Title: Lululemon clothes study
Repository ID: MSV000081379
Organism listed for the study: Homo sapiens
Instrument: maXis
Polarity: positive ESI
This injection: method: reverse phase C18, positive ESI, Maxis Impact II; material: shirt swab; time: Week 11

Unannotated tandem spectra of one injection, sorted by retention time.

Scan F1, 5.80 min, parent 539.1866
<mass>129.067 131.084 149.058 149.136 164.118 181.031 191.070 208.139 210.115 227.143 269.178 277.193 313.160 353.148 374.251 525.306 536.272 537.241 537.295 537.341 537.393 539.191</mass>
<int>7 7 8 9 11 7 7 8 9 10 8 7 8 9 7 8 7 13 11 9 7 100</int>

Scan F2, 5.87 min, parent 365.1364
<mass>115.111 151.088 157.119 173.156 184.069 197.023 203.988 223.133 251.173 252.067 269.034 269.178 285.998 287.205 323.120 345.729 349.177 349.278 350.201 354.227 363.253 365.142</mass>
<int>23 27 19 18 23 17 27 19 29 22 19 15 13 15 14 30 13 13 23 22 21 100</int>

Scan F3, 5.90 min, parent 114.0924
<mass>86.061 114.093</mass>
<int>15 100</int>

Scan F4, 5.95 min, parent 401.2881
<mass>105.069 127.110 159.118 163.070 173.056 173.135 182.118 200.147 211.028 216.144 239.240 263.091 269.132 275.161 283.257 296.291 297.296 343.706 359.297 379.241 381.680 401.290</mass>
<int>15 21 19 18 20 16 19 14 19 16 19 26 19 25 17 31 19 18 21 19 23 100</int>

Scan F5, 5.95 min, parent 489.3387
<mass>93.072 141.003 193.193 199.131 207.132 207.158 223.136 227.116 233.092 247.168 249.138 265.148 283.059 289.756 295.243 301.209 345.025 361.138 439.324 445.754 487.300 489.341</mass>
<int>15 17 18 17 17 16 20 16 19 15 16 17 18 19 17 16 20 22 15 22 16 100</int>

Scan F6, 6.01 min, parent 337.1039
<mass>187.109 221.046 235.150 240.132 245.217 247.082 256.123 281.108 281.251 283.125 284.057 291.251 319.217 321.202 321.241 335.178 335.216 337.104</mass>
<int>13 9 6 11 11 10 8 9 7 16 7 9 8 14 8 6 10 100</int>

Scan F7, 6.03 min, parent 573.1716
<mass>88.086 95.088 104.105 135.115 193.053 212.026 233.076 243.290 263.124 293.212 298.177 298.318 325.240 328.318 335.152 365.133 366.137 418.270 533.109 544.285 556.320 573.168</mass>
<int>23 34 22 22 21 29 22 25 19 23 20 27 22 23 22 94 31 19 24 20 25 100</int>

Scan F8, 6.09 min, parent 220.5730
<mass>105.014 105.036 161.065 161.096 163.073 179.006 197.013 198.017 203.104 212.204 212.973 215.021 218.066</mass>
<int>32 63 22 31 18 25 32 16 21 23 24 100 35</int>

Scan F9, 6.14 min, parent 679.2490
<mass>93.061 133.100 201.157 227.110 237.221 241.089 272.186 292.175 333.168 335.222 337.101 365.137 365.195 366.141 381.253 429.193 449.285 509.305 622.392 664.466 674.375 675.275</mass>
<int>11 8 10 8 12 11 8 11 9 12 27 100 9 43 9 11 10 9 10 9 9 8</int>

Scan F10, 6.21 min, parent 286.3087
<mass>109.064 136.150 153.165 189.112 190.129 208.213 223.207 268.221 286.311</mass>
<int>19 15 17 17 14 22 18 22 100</int>

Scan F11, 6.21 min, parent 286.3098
<mass>111.070 111.122 113.060 133.100 153.127 165.111 167.100 224.169 225.151 229.097 231.197 239.057 243.195 249.059 249.207 252.209 267.194 267.230 268.299 270.207 275.801 286.308</mass>
<int>13 14 21 19 14 12 11 15 10 10 10 12 11 11 9 13 8 13 13 9 16 100</int>

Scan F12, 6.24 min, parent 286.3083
<mass>183.095 200.189 214.983 240.204 240.235 251.138 257.179 258.241 268.304 269.249 269.304 271.141 286.312</mass>
<int>17 4 13 10 8 7 19 12 17 15 14 6 100</int>

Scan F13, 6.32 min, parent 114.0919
<mass>97.876 114.092</mass>
<int>22 100</int>

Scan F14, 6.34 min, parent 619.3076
<mass>209.056 209.117 222.137 226.135 245.932 247.208 261.145 295.122 333.202 399.225 400.189 420.936 450.272 469.333 474.343 499.368 513.820 539.351 597.290 617.354 617.422 619.311</mass>
<int>13 12 14 12 15 12 12 14 12 19 13 12 15 14 13 22 13 21 15 15 15 100</int>

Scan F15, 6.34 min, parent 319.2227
<mass>113.128 123.081 125.062 127.110 149.121 154.138 215.132 247.243 263.173 266.255 274.193 283.259 300.943 317.023 319.221</mass>
<int>16 21 21 21 13 22 25 17 21 18 14 28 26 15 100</int>

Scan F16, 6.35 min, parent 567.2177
<mass>117.100 133.086 151.097 163.113 169.120 178.114 244.180 260.174 268.162 285.099 326.928 335.204 337.103 386.206 416.323 431.912 455.327 475.341 517.384 532.789 564.813 567.218</mass>
<int>26 24 23 19 25 21 19 25 24 19 20 20 21 27 22 21 22 21 21 35 23 100</int>

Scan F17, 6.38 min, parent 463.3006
<mass>117.089 161.138 178.085 189.115 205.161 218.113 226.189 242.205 260.129 287.170 303.209 315.181 320.232 333.238 425.335 427.333 441.336 449.279 449.329 458.166 461.285 463.304</mass>
<int>10 9 11 9 11 9 11 8 9 9 10 8 7 7 12 11 8 7 9 8 9 100</int>

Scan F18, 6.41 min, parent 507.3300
<mass>107.091 121.068 163.111 171.065 211.074 227.128 233.060 243.117 248.177 261.119 312.265 317.211 349.195 382.193 414.306 421.222 436.227 455.370 457.357 469.670 504.309 507.328</mass>
<int>6 5 5 5 5 6 6 5 5 6 5 6 5 6 6 9 6 6 5 6 9 100</int>

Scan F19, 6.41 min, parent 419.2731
<mass>137.067 156.979 159.120 175.137 209.157 210.935 213.159 259.054 263.228 279.228 284.273 303.161 303.192 329.287 341.258 356.223 383.159 400.268 401.160 401.313 402.267 417.299</mass>
<int>43 52 59 73 52 66 57 50 77 61 73 50 66 59 48 59 70 45 48 59 52 100</int>

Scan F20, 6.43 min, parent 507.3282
<mass>142.993 171.062 176.108 177.112 189.093 191.108 195.104 231.133 291.156 293.209 308.255 311.237 339.286 344.048 367.328 375.217 421.220 431.249 472.336 476.052 496.370 507.329</mass>
<int>5 4 5 5 5 5 4 4 5 4 4 4 10 4 4 4 6 5 4 5 5 100</int>

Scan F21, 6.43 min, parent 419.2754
<mass>123.116 147.056 153.042 155.138 164.079 171.067 184.074 199.077 277.129 289.236 294.141 323.269 337.110 366.279 372.245 375.036 376.147 381.193 385.294 401.172 417.242 419.275</mass>
<int>6 9 6 7 8 5 5 5 7 5 8 10 7 7 6 7 5 7 5 8 7 100</int>

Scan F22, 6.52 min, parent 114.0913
<mass>113.058 114.068 114.091 114.138</mass>
<int>27 27 100 27</int>

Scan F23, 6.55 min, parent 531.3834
<mass>95.083 111.082 115.076 120.969 134.092 167.109 189.118 199.072 206.150 209.137 213.116 227.123 245.143 283.259 293.193 311.218 321.243 341.215 397.247 451.224 529.307 531.388</mass>
<int>13 11 11 12 15 14 12 11 11 15 11 13 11 20 15 11 13 11 11 12 14 100</int>

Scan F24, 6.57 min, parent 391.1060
<mass>134.090 137.093 149.087 165.132 167.034 174.977 184.075 195.111 196.124 203.190 220.024 257.254 276.269 286.073 313.305 355.270 357.254 371.252 375.450 377.324 389.246 391.110</mass>
<int>13 28 21 24 28 13 15 25 17 21 27 19 21 18 24 14 22 15 21 15 14 100</int>

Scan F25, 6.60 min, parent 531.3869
<mass>85.055 89.061 95.087 166.088 173.090 188.101 211.106 214.100 225.134 233.119 271.224 285.961 327.199 364.244 385.225 392.218 399.310 445.279 493.363 498.324 500.373 531.386</mass>
<int>7 8 8 8 10 8 10 8 8 7 9 9 7 9 10 8 8 10 8 8 8 100</int>

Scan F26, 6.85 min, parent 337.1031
<mass>111.080 120.081 153.089 175.071 199.032 237.097 275.081 277.255 315.148 318.272 335.182 335.218 335.288 337.103</mass>
<int>17 14 18 16 17 21 12 20 15 20 10 15 10 100</int>

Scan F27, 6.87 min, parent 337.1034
<mass>109.102 143.077 176.068 189.005 202.869 212.018 217.029 235.051 279.188 285.099 295.187 312.233 313.251 335.253 337.105</mass>
<int>8 9 12 10 8 11 9 11 4 8 10 4 14 11 100</int>

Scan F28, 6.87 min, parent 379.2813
<mass>99.115 105.073 121.098 133.022 133.086 141.128 187.151 189.166 191.130 195.124 203.179 214.169 233.133 259.224 260.245 269.225 271.240 287.239 288.237 361.291 363.305 379.284</mass>
<int>22 23 33 27 26 25 31 33 23 34 26 22 22 22 22 37 25 40 43 29 22 100</int>

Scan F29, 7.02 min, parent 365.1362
<mass>89.055 149.136 171.016 173.129 243.053 300.132 303.228 307.292 323.284 339.184 344.164 348.222 363.249 365.136</mass>
<int>12 14 26 25 29 17 15 22 17 17 15 11 14 100</int>

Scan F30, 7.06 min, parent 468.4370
<mass>95.054 101.062 161.123 163.099 171.104 177.164 191.180 202.166 271.332 281.256 285.278 311.293 313.272 368.207 368.356 387.131 391.348 448.381 453.323 466.317 466.542 468.441</mass>
<int>26 26 23 22 31 27 30 24 26 22 21 21 21 24 27 21 44 26 29 31 22 100</int>
